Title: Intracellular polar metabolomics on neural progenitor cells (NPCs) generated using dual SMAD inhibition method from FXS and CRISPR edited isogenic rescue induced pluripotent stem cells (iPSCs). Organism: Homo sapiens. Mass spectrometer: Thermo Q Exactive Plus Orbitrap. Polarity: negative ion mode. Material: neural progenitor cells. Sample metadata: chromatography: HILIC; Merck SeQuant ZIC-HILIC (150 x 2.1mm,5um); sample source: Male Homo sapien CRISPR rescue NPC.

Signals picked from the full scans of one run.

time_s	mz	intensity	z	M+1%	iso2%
107	377.237	7.3e5	1	23	4
107	489.278	1.2e5	-	-	-
108	418.777	1.6e5	2	56	-
108	493.500	8.5e4	-	-	-
108	365.343	8.4e4	-	-	-
109	883.536	9.9e5	1	59	-
109	392.761	5.6e5	2	56	-
109	838.562	5.2e5	1	57	-
109	810.531	4.9e5	1	59	-
109	812.546	4.7e5	1	49	-
109	473.283	4.3e5	1	38	5
109	760.515	4.2e5	1	42	-
109	393.769	3.9e5	2	46	-
109	859.535	3.0e5	1	46	-
109	814.561	2.8e5	1	45	-
109	836.545	2.5e5	1	46	-
109	758.499	2.3e5	-	-	-
109	279.164	2.1e5	-	-	-
109	857.520	1.9e5	-	-	-
109	309.174	1.8e5	-	-	-
109	333.171	1.7e5	1	22	-
109	784.514	1.6e5	-	-	-
109	808.514	1.6e5	-	-	-
109	833.520	1.5e5	-	-	-
109	404.761	1.5e5	2	56	-
109	834.526	1.3e5	-	-	-
109	409.405	1.3e5	1	44	-
109	776.554	1.1e5	-	-	-
109	451.452	1.0e5	1	40	-
109	449.250	8.7e4	2	54	-
109	913.581	8.2e4	-	-	-
109	370.279	3.6e5	1	34	-
109	405.769	1.6e5	2	48	-
109	406.776	1.4e5	2	46	-
109	433.140	1.3e5	1	23	-
109	367.358	1.3e5	-	-	-
109	378.745	1.2e5	2	48	-
109	369.301	1.1e5	-	-	-
109	564.345	9.2e4	-	-	-
109	353.216	8.9e4	-	-	-
109	391.753	8.4e4	-	-	-
109	381.374	8.4e4	-	-	-
109	463.265	8.1e4	2	65	-
110	748.527	7.1e5	1	47	-
110	764.525	5.3e5	1	42	-
110	861.551	5.2e5	1	52	28
110	722.514	4.6e5	1	42	-
110	368.263	4.1e5	1	24	-
110	766.538	3.7e5	1	46	-
110	277.145	2.0e5	-	-	-
110	239.060	1.7e5	-	-	-
110	379.753	1.7e5	2	57	-
110	305.215	1.6e5	-	-	-
110	309.280	1.5e5	-	-	-
110	117.045	1.2e5	-	-	-
110	356.263	9.6e4	-	-	-
110	189.041	9.0e4	-	-	-
110	353.201	8.9e4	-	-	-
111	291.200	3.2e5	1	19	-
111	596.335	2.9e5	1	30	-
111	580.339	1.9e5	1	30	-
111	697.292	1.6e5	1	44	-
111	312.291	1.3e5	1	35	-
111	354.248	9.8e4	-	-	-
111	698.514	8.2e4	-	-	-
111	333.280	8.1e4	-	-	-
112	133.051	8.7e5	-	-	-
112	342.247	4.8e5	1	24	-
112	740.525	2.3e5	1	42	-
112	191.093	2.2e5	-	-	-
112	835.534	1.4e5	-	-	-
112	217.073	1.4e5	-	-	-
112	151.061	1.4e5	-	-	-
112	155.035	1.3e5	-	-	-
112	218.104	1.1e5	-	-	-
112	309.153	9.0e4	-	-	-
112	321.220	3.2e5	1	23	-
112	314.247	1.3e5	-	-	-
112	328.232	1.3e5	-	-	-
112	313.079	1.1e5	-	-	-
112	535.521	9.5e4	-	-	-
113	742.541	9.5e5	1	45	22
113	297.244	6.7e5	1	18	-
113	277.185	4.2e5	-	-	-
113	536.505	3.1e5	1	43	-
113	714.509	3.0e5	-	-	-
113	509.289	2.6e5	1	29	-
113	303.233	2.5e5	1	28	-
113	751.549	2.4e5	-	-	-
113	164.082	2.4e5	-	-	-
113	305.249	1.8e5	-	-	-
113	269.131	1.7e5	-	-	-
113	724.529	1.6e5	-	-	-
113	286.215	1.3e5	-	-	-
113	218.068	1.3e5	-	-	-
113	170.046	1.1e5	-	-	-
113	172.070	1.1e5	-	-	-
113	121.059	1.0e5	-	-	-
113	447.134	8.9e5	1	18	-
113	253.217	5.4e5	1	19	83
113	279.233	3.8e5	1	28	-
113	269.249	3.4e5	1	18	-
113	388.156	2.3e5	1	29	-
113	307.264	1.2e5	-	-	-
113	543.442	8.4e4	-	-	-
115	269.212	7.6e5	1	19	-
115	844.572	4.4e5	1	47	-
115	716.525	2.2e5	-	-	-
115	700.529	1.8e5	-	-	-
115	700.501	1.5e5	-	-	-
115	842.556	1.5e5	-	-	-
115	295.228	1.1e5	-	-	-
115	96.044	1.0e5	-	-	-
115	213.078	9.9e4	-	-	-
115	399.158	8.5e4	-	-	-
115	244.120	7.9e4	-	-	-
115	336.327	1.6e5	1	25	-
115	431.317	1.6e5	1	32	-
116	241.217	7.4e5	1	19	-
116	750.545	3.6e5	-	-	-
116	299.259	3.3e5	1	27	-
116	239.201	2.3e5	1	25	-
116	816.541	1.8e5	-	-	-
116	239.129	1.6e5	-	-	-
116	223.028	1.5e5	-	-	-
116	313.238	1.2e5	-	-	-
116	715.513	1.1e5	-	-	-
116	243.196	9.8e4	-	-	-
116	251.202	9.0e4	-	-	-
116	91.176	8.9e4	-	-	-
116	311.223	8.7e4	-	-	-
116	671.467	5.0e5	1	44	-
116	645.451	4.0e5	-	-	-
116	355.168	1.9e5	-	-	-
116	225.185	1.4e5	-	-	-
116	669.451	9.0e4	-	-	-
116	419.257	8.1e4	-	-	-
117	790.523	3.7e5	1	33	-
117	697.482	1.8e5	1	59	-
117	752.560	1.6e5	-	-	-
117	868.572	1.4e5	-	-	-
117	870.588	1.4e5	-	-	-
117	806.592	1.2e5	-	-	-
117	130.050	1.1e5	-	-	-
117	236.096	1.1e5	-	-	-
117	270.208	1.1e5	-	-	-
117	82.945	9.4e4	-	-	-
118	293.176	6.4e5	1	22	-
118	699.497	3.3e5	-	-	-
118	255.197	1.0e5	-	-	-
118	244.138	9.1e4	-	-	-
118	263.142	9.1e4	-	-	-
119	133.051	9.0e5	-	-	-
119	673.482	6.2e5	1	44	-
119	213.186	5.4e5	-	-	-
119	271.228	5.0e5	-	-	-
119	197.154	3.1e5	-	-	-
119	249.149	2.5e5	-	-	-
119	385.179	2.2e5	1	29	-
119	221.154	1.6e5	-	-	-
119	115.050	1.5e5	-	-	-
119	646.454	1.3e5	-	-	-
119	195.138	1.3e5	-	-	-
119	336.128	1.2e5	1	23	-
119	872.604	1.2e5	-	-	-
119	154.983	1.2e5	-	-	-
119	137.071	1.2e5	-	-	-
119	117.045	1.1e5	-	-	-
119	257.212	1.1e5	-	-	-
119	144.066	1.1e5	-	-	-
119	233.154	9.6e4	-	-	-
119	758.571	9.0e4	-	-	-
119	154.086	8.7e4	-	-	-
119	265.157	8.9e4	-	-	-
119	643.435	8.4e4	-	-	-
119	647.466	8.4e4	1	35	-
119	558.320	8.0e4	-	-	-
120	131.035	9.3e5	-	-	-
120	269.139	4.8e5	1	15	-
120	76.003	2.8e5	-	-	-
120	726.545	1.2e5	-	-	-
120	188.093	1.1e5	-	-	-
120	104.024	1.1e5	-	-	-
120	185.046	1.1e5	-	-	-
120	122.071	1.1e5	-	-	-
120	283.192	9.6e4	-	-	-
120	241.181	9.1e4	-	-	-
121	528.274	2.4e5	1	28	-
121	506.289	1.3e5	1	24	-
121	689.475	1.2e5	1	40	-
121	285.207	9.6e4	-	-	-
121	530.290	9.6e4	-	-	-
121	272.231	8.6e4	-	-	-
122	185.154	6.1e5	-	-	-
122	265.108	2.0e5	-	-	-
122	183.138	1.6e5	-	-	-
122	207.138	1.5e5	-	-	-
122	795.559	1.3e5	-	-	-
122	362.172	1.3e5	-	-	-
122	363.221	1.2e5	-	-	-
122	98.035	1.2e5	-	-	-
122	223.134	1.1e5	-	-	-
122	167.143	1.1e5	-	-	-
122	225.149	8.8e4	-	-	-
123	530.326	3.6e5	-	-	-
123	116.024	3.2e5	-	-	-
123	140.045	1.2e5	-	-	-
123	153.030	1.0e5	-	-	-
123	176.082	9.8e4	-	-	-
123	72.992	9.7e4	-	-	-
123	108.032	9.6e4	-	-	-
123	139.039	8.8e4	-	-	-
123	122.054	8.0e4	-	-	-
123	182.046	8.0e4	-	-	-
123	253.145	6.7e5	1	16	-
123	528.310	3.5e5	1	25	-
123	522.284	2.9e5	1	26	-
123	617.475	1.2e5	-	-	-
125	209.154	4.9e5	-	-	-
125	524.300	1.9e5	1	27	43
125	169.122	1.3e5	-	-	-
125	203.057	1.3e5	-	-	-
125	185.111	9.5e4	-	-	-
125	502.295	4.4e5	1	31	-
125	531.329	1.1e5	-	-	-
125	506.325	8.8e4	1	27	-
126	365.139	5.6e5	1	25	4
126	209.094	2.8e5	-	-	-
126	161.060	1.7e5	-	-	-
126	599.321	1.3e5	1	29	-
126	597.305	1.2e5	1	27	-
126	417.156	1.2e5	1	30	-
126	134.894	1.1e5	-	-	-
126	126.018	9.4e4	-	-	-
126	791.593	9.1e4	-	-	-
126	335.190	4.2e5	1	18	-
126	329.190	3.3e5	1	19	-
126	462.299	2.9e5	1	24	-
126	480.311	1.7e5	1	31	-
126	476.279	1.0e5	1	25	-
127	763.562	4.1e5	1	40	24
127	616.472	3.0e5	-	-	-
127	165.040	2.3e5	-	-	-
127	464.315	1.7e5	1	29	-
127	199.133	1.4e5	-	-	-
127	82.945	8.1e4	-	-	-
128	452.279	3.3e5	1	22	-
128	436.283	2.9e5	1	23	-
129	155.107	6.4e5	-	-	-
129	133.050	6.3e5	-	-	-
129	221.082	4.3e5	1	6	-
129	849.472	3.0e5	1	34	-
129	805.445	2.5e5	1	50	-
129	435.252	2.1e5	1	22	-
129	893.498	1.8e5	1	64	-
129	177.055	1.7e5	-	-	-
129	937.524	1.5e5	-	-	-
129	213.149	1.3e5	-	-	-
129	582.342	4.2e5	1	29	-
129	584.358	1.1e5	1	34	-
130	177.091	9.6e5	1	11	-
130	155.070	1.6e5	-	-	-
130	193.086	1.4e5	-	-	-
130	223.110	9.0e4	-	-	-
130	450.263	1.7e5	1	26	-
132	131.034	8.4e5	-	-	-
132	761.419	2.6e5	1	44	-
132	119.049	2.3e5	-	-	-
132	673.366	2.2e5	1	40	-
132	717.393	2.1e5	1	38	-
132	482.255	1.5e5	2	55	-
132	629.340	1.0e5	-	-	-
132	134.041	9.0e4	-	-	-
132	556.326	4.5e5	1	28	5
132	554.310	7.9e4	1	27	-
133	409.236	2.1e5	-	-	-
133	99.044	1.8e5	-	-	-
133	483.262	8.7e4	2	55	-
133	114.935	8.2e4	-	-	-
134	199.115	3.9e5	-	-	-
134	163.075	2.3e5	-	-	-
134	188.038	9.8e4	-	-	-
136	147.084	1.5e5	-	-	-
137	242.176	5.4e5	1	17	-
137	84.027	9.3e4	-	-	-
139	415.140	1.3e5	1	26	-
139	115.014	1.2e5	-	-	-
139	203.001	1.1e5	-	-	-
139	100.003	1.1e5	-	-	-
139	177.041	9.4e4	-	-	-
139	97.003	8.6e4	-	-	-
139	79.029	8.0e4	-	-	-
139	104.024	7.9e4	-	-	-
140	133.051	8.9e5	-	-	-
140	720.899	1.9e5	2	79	-
140	199.073	1.6e5	-	-	-
140	108.032	1.3e5	-	-	-
140	149.035	1.2e5	-	-	-
140	155.035	1.2e5	-	-	-
140	182.046	1.2e5	-	-	-
140	115.029	1.1e5	-	-	-
140	172.051	1.1e5	-	-	-
140	176.046	1.0e5	-	-	-
140	172.070	9.9e4	-	-	-
140	218.104	9.0e4	-	-	-
140	201.113	8.8e4	-	-	-
140	217.073	8.7e4	-	-	-
140	197.082	8.6e4	-	-	-
140	121.059	8.6e4	-	-	-
140	180.077	8.1e4	-	-	-
140	92.032	8.0e4	-	-	-
142	207.012	2.8e5	-	-	-
142	141.091	1.1e5	-	-	-
142	367.155	1.0e5	1	24	-
143	171.102	2.5e5	-	-	-
143	215.092	2.0e5	-	-	-
143	127.075	1.7e5	-	-	-
143	72.992	1.3e5	-	-	-
143	151.075	1.0e5	-	-	-
143	301.121	1.0e5	1	17	-
143	96.968	8.5e4	-	-	-
143	173.117	8.4e4	-	-	-
143	285.126	1.1e5	1	19	-
144	556.234	2.3e5	1	26	-
144	149.060	2.3e5	-	-	-
144	157.086	1.6e5	-	-	-
144	514.673	1.1e5	-	-	-
144	199.097	9.1e4	-	-	-
144	154.086	9.1e4	-	-	-
144	136.039	9.0e4	-	-	-
144	243.124	8.1e4	-	-	-
144	229.155	8.1e4	-	-	-
145	236.093	3.2e5	-	-	-
145	309.102	1.7e5	1	23	-
145	524.207	1.2e5	1	34	-
145	260.114	8.3e4	-	-	-
146	202.108	3.9e5	-	-	-
146	283.119	2.3e5	-	-	-
146	254.698	1.9e5	3	41	-
146	118.907	1.1e5	-	-	-
146	163.039	1.1e5	-	-	-
146	215.997	9.5e4	-	-	-
146	344.035	9.3e4	-	-	-
146	330.204	9.1e4	1	15	-
146	137.060	8.2e4	-	-	-
146	366.215	1.1e5	1	18	-
146	501.666	8.8e4	2	47	-
147	137.023	1.3e5	-	-	-
149	224.894	5.5e5	-	-	-
149	222.897	4.4e5	-	-	-
149	172.990	4.1e5	-	-	-
149	226.891	1.8e5	-	-	-
149	213.963	1.3e5	-	-	-
149	90.970	8.3e4	-	-	-
150	166.887	1.9e5	-	-	-
150	199.006	9.9e4	-	-	-
150	133.991	8.4e4	-	-	-
152	233.096	1.8e5	-	-	-
152	161.899	1.4e5	-	-	-
153	171.011	8.4e5	-	-	-
153	154.050	7.9e4	-	-	-
154	169.097	4.9e5	-	-	-
154	482.349	3.0e5	-	-	-
154	151.039	1.6e5	-	-	-
154	158.054	1.2e5	-	-	-
154	96.044	1.2e5	-	-	-
154	199.073	1.2e5	-	-	-
154	79.029	1.1e5	-	-	-
154	181.071	1.1e5	-	-	-
154	168.041	9.7e4	-	-	-
154	220.083	9.3e4	-	-	-
154	111.044	8.8e4	-	-	-
154	137.046	8.1e4	-	-	-
156	93.044	1.1e5	-	-	-
156	76.987	9.3e4	-	-	-
156	73.016	8.4e4	-	-	-
156	172.015	7.9e4	-	-	-
156	483.353	8.9e4	1	19	-
157	192.087	5.5e5	-	-	-
157	164.034	1.0e5	-	-	-
159	180.033	3.1e5	-	-	-
159	149.000	1.5e5	-	-	-
159	185.111	9.8e4	-	-	-
160	94.992	1.0e5	-	-	-
160	140.950	9.6e4	-	-	-
162	224.094	1.7e5	-	-	-
162	197.083	1.3e5	-	-	-
162	74.989	1.1e5	-	-	-
162	170.081	8.1e4	-	-	-
162	234.099	8.8e4	-	-	-
163	93.008	9.6e5	-	-	-
163	147.067	9.1e5	-	-	-
163	110.035	8.5e5	-	-	-
163	99.019	8.5e5	-	-	-
163	108.019	8.3e5	-	-	-
163	175.062	8.1e5	-	-	-
163	198.078	8.0e5	-	-	-
163	80.964	7.9e5	-	-	-
163	189.077	7.6e5	-	-	-
163	162.066	7.2e5	-	-	-
